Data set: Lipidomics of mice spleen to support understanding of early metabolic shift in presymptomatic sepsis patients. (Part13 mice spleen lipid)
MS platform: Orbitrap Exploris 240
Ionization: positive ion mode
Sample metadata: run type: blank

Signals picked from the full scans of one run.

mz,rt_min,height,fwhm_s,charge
762.783,13.30,4.3e5,4,-
767.564,13.30,4.3e5,15,-
774.074,13.30,4.2e5,5,-
749.999,13.30,4.1e5,6,-
794.084,13.30,4.0e5,15,-
785.916,13.30,3.9e5,4,-
843.623,13.30,3.9e5,14,-
865.635,13.30,3.9e5,11,-
881.649,13.30,3.9e5,12,-
788.914,13.30,3.8e5,6,-
809.818,13.30,3.8e5,9,-
784.244,13.30,3.8e5,7,-
750.109,13.30,3.8e5,9,-
786.705,13.30,3.7e5,8,-
858.001,13.30,3.6e5,7,-
769.346,13.30,3.6e5,6,3
784.131,13.30,3.5e5,8,-
1140.590,13.30,3.3e5,3,-
753.331,13.30,3.3e5,8,-
792.028,13.30,3.3e5,6,-
927.488,13.30,3.0e5,3,-
748.663,13.30,2.9e5,5,-
1155.355,13.30,2.8e5,4,-
933.692,13.30,2.4e5,11,-
452.395,13.30,2.4e5,24,-
788.581,13.31,8.8e5,9,-
764.574,13.31,7.3e5,62,-
786.580,13.31,6.2e5,4,1
811.598,13.31,6.1e5,9,-
845.120,13.31,5.7e5,9,-
843.369,13.31,5.3e5,5,-
863.634,13.31,5.2e5,13,-
810.721,13.31,5.2e5,10,-
800.254,13.31,5.1e5,5,-
777.464,13.31,5.1e5,7,-
793.695,13.31,5.1e5,5,-
837.991,13.31,5.1e5,8,-
839.742,13.31,4.9e5,10,-
806.968,13.31,4.9e5,9,-
779.459,13.31,4.9e5,5,-
753.221,13.31,4.9e5,10,-
778.911,13.31,4.8e5,14,3
852.500,13.31,4.6e5,7,-
780.797,13.31,4.6e5,6,-
826.608,13.31,4.5e5,13,-
832.112,13.31,4.4e5,5,-
876.142,13.31,4.4e5,5,-
890.652,13.31,4.4e5,7,-
859.754,13.31,4.3e5,6,-
863.385,13.31,4.3e5,5,-
789.023,13.31,4.2e5,8,-
1154.854,13.31,4.2e5,10,-
764.340,13.31,4.1e5,5,3
843.494,13.31,4.0e5,8,-
856.129,13.31,4.0e5,7,-
826.736,13.31,3.9e5,5,-
781.328,13.31,3.8e5,7,-
797.141,13.31,3.8e5,4,-
846.998,13.31,3.7e5,7,-
850.749,13.31,3.6e5,5,-
836.366,13.31,3.6e5,7,-
793.917,13.31,3.6e5,7,-
824.982,13.31,3.5e5,9,-
948.695,13.31,3.5e5,11,-
763.006,13.31,3.3e5,5,-
844.998,13.31,3.2e5,6,-
866.886,13.31,3.0e5,5,-
819.354,13.31,2.9e5,6,-
625.237,13.31,2.8e5,11,-
771.346,13.31,2.6e5,7,-
965.711,13.31,2.5e5,16,-
887.149,13.31,2.5e5,5,-
872.512,13.31,2.4e5,5,-
202.078,13.32,1.5e6,23,-
723.532,13.32,8.3e5,66,1
790.467,13.32,7.4e5,5,-
787.136,13.32,7.1e5,5,-
748.552,13.32,7.0e5,10,-
814.350,13.32,6.6e5,7,-
798.588,13.32,6.3e5,9,-
783.911,13.32,6.3e5,9,-
805.095,13.32,6.0e5,12,-
766.233,13.32,5.9e5,7,3
746.554,13.32,5.9e5,5,-
839.619,13.32,5.9e5,9,-
806.597,13.32,5.8e5,9,-
766.121,13.32,5.7e5,4,-
790.362,13.32,5.7e5,6,-
808.473,13.32,5.5e5,7,-
771.013,13.32,5.4e5,7,-
828.610,13.32,5.4e5,7,-
775.908,13.32,5.3e5,7,-
870.640,13.32,5.1e5,7,-
950.908,13.32,5.1e5,6,-
774.459,13.32,5.1e5,5,-
863.258,13.32,5.0e5,5,-
814.713,13.32,5.0e5,6,-
803.215,13.32,5.0e5,10,-
766.010,13.32,4.9e5,5,3
826.859,13.32,4.9e5,9,2
796.585,13.32,4.8e5,16,-
806.718,13.32,4.8e5,7,-
819.486,13.32,4.7e5,7,-
821.353,13.32,4.7e5,7,-
782.243,13.32,4.6e5,4,-
801.215,13.32,4.4e5,5,-
784.021,13.32,4.3e5,5,-
756.669,13.32,4.2e5,7,-
837.739,13.32,4.1e5,4,-
857.880,13.32,4.1e5,5,-
1183.875,13.32,4.0e5,7,-
927.688,13.32,4.0e5,9,-
803.258,13.32,4.0e5,7,-
782.355,13.32,3.9e5,7,-
828.734,13.32,3.8e5,10,-
852.251,13.32,3.7e5,9,-
777.688,13.32,3.7e5,8,-
203.086,13.32,3.5e5,12,-
835.736,13.32,3.5e5,8,-
835.617,13.32,3.5e5,16,-
870.515,13.32,3.4e5,8,-
772.680,13.32,3.4e5,6,-
799.466,13.32,3.3e5,9,-
787.362,13.32,3.3e5,5,-
792.136,13.32,3.3e5,3,-
846.750,13.32,3.1e5,5,-
841.244,13.32,3.0e5,5,-
780.908,13.32,2.9e5,6,-
1183.622,13.32,2.8e5,7,2
923.678,13.32,2.8e5,5,-
785.755,13.32,2.5e5,9,-
795.256,13.33,7.7e5,5,3
819.603,13.33,6.3e5,9,-
801.589,13.33,6.1e5,11,-
836.115,13.33,6.1e5,10,-
814.601,13.33,6.0e5,10,-
950.702,13.33,5.7e5,5,-
832.362,13.33,5.6e5,6,-
783.799,13.33,5.4e5,4,-
813.976,13.33,5.2e5,7,-
852.627,13.33,5.2e5,11,-
830.734,13.33,5.1e5,3,-
843.245,13.33,5.0e5,5,-
821.480,13.33,4.7e5,11,-
852.377,13.33,4.7e5,3,-
881.264,13.33,4.6e5,6,-
801.339,13.33,4.5e5,7,-
823.106,13.33,4.5e5,9,-
861.507,13.33,4.5e5,7,-
815.850,13.33,4.5e5,7,-
939.100,13.33,4.5e5,6,-
782.130,13.33,4.4e5,7,-
841.370,13.33,4.4e5,5,-
798.698,13.33,4.3e5,4,-
861.385,13.33,4.2e5,5,-
859.506,13.33,4.2e5,4,-
879.772,13.33,4.1e5,5,-
816.599,13.33,4.0e5,8,-
812.222,13.33,3.7e5,10,-
821.108,13.33,3.7e5,12,2
817.935,13.33,3.6e5,8,-
795.427,13.33,3.6e5,5,-
783.079,13.33,3.5e5,3,-
791.917,13.33,3.5e5,7,-
962.714,13.33,3.5e5,5,-
883.400,13.33,3.4e5,5,-
744.994,13.33,3.4e5,6,-
797.714,13.33,3.4e5,9,-
779.019,13.33,3.2e5,3,-
868.760,13.33,3.1e5,6,-
865.259,13.33,2.9e5,7,-
1067.791,13.33,2.8e5,5,-
885.150,13.33,2.6e5,4,-
761.062,13.33,2.5e5,5,-
554.176,13.33,2.4e5,102,-
785.582,13.34,8.6e5,7,-
817.605,13.34,7.0e5,9,-
780.574,13.34,5.9e5,12,-
848.625,13.34,5.5e5,5,-
813.042,13.34,5.5e5,4,-
780.685,13.34,5.1e5,5,-
810.474,13.34,5.0e5,7,-
835.990,13.34,4.6e5,8,-
798.475,13.34,4.5e5,7,-
810.347,13.34,4.5e5,10,-
804.929,13.34,4.5e5,8,3
785.689,13.34,4.4e5,5,-
761.228,13.34,4.4e5,5,-
827.609,13.34,4.2e5,5,-
796.809,13.34,4.1e5,4,-
793.473,13.34,4.0e5,5,-
801.477,13.34,4.0e5,6,-
767.679,13.34,4.0e5,5,3
808.262,13.34,4.0e5,5,-
809.929,13.34,3.9e5,6,-
850.251,13.34,3.8e5,9,-
762.564,13.34,3.8e5,6,-
806.481,13.34,3.6e5,7,-
800.143,13.34,3.6e5,3,-
812.932,13.34,3.6e5,5,-
